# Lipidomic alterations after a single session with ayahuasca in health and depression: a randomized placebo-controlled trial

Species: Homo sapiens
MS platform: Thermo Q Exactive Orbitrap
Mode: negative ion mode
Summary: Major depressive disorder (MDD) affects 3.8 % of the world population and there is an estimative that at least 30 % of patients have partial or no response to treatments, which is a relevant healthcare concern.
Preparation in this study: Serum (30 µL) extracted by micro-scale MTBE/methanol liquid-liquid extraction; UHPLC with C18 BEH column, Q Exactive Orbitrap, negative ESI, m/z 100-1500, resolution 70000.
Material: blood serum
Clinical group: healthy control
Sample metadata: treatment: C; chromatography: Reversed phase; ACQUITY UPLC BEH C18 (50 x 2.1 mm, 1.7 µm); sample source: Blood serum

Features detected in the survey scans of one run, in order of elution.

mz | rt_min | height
496.3413 | 8.71 | 1.5e5
329.1606 | 8.71 | 1.4e5
257.1032 | 8.71 | 1.4e5
361.1866 | 8.71 | 1.2e5
545.0146 | 8.71 | 1.2e5
157.0505 | 8.71 | 1.0e5
137.0274 | 8.72 | 3.8e5
391.3056 | 8.72 | 2.9e5
369.3012 | 8.72 | 2.2e5
224.0232 | 8.72 | 1.8e5
619.3255 | 8.72 | 1.7e5
203.0296 | 8.72 | 1.7e5
141.0617 | 8.72 | 1.5e5
549.2949 | 8.72 | 1.5e5
801.2632 | 8.72 | 1.3e5
246.9942 | 8.72 | 1.1e5
551.3431 | 8.74 | 1.9e5
270.2520 | 8.74 | 1.8e5
479.3059 | 8.74 | 1.8e5
299.1498 | 8.74 | 1.8e5
371.1703 | 8.74 | 1.4e5
186.1133 | 8.74 | 9.4e4
466.3374 | 8.75 | 4.0e5
525.3094 | 8.75 | 2.9e5
532.2868 | 8.75 | 1.8e5
411.3486 | 8.75 | 1.5e5
315.1813 | 8.75 | 1.3e5
173.0454 | 8.75 | 1.2e5
112.0015 | 8.75 | 1.2e5
561.2867 | 8.76 | 3.5e5
242.1761 | 8.76 | 3.0e5
116.3283 | 8.76 | 2.8e5
135.0451 | 8.76 | 2.6e5
487.2898 | 8.76 | 2.5e5
372.3039 | 8.76 | 2.4e5
248.0800 | 8.76 | 2.1e5
257.1396 | 8.76 | 1.9e5
377.0036 | 8.76 | 1.8e5
168.0302 | 8.76 | 1.6e5
224.9930 | 8.76 | 1.6e5
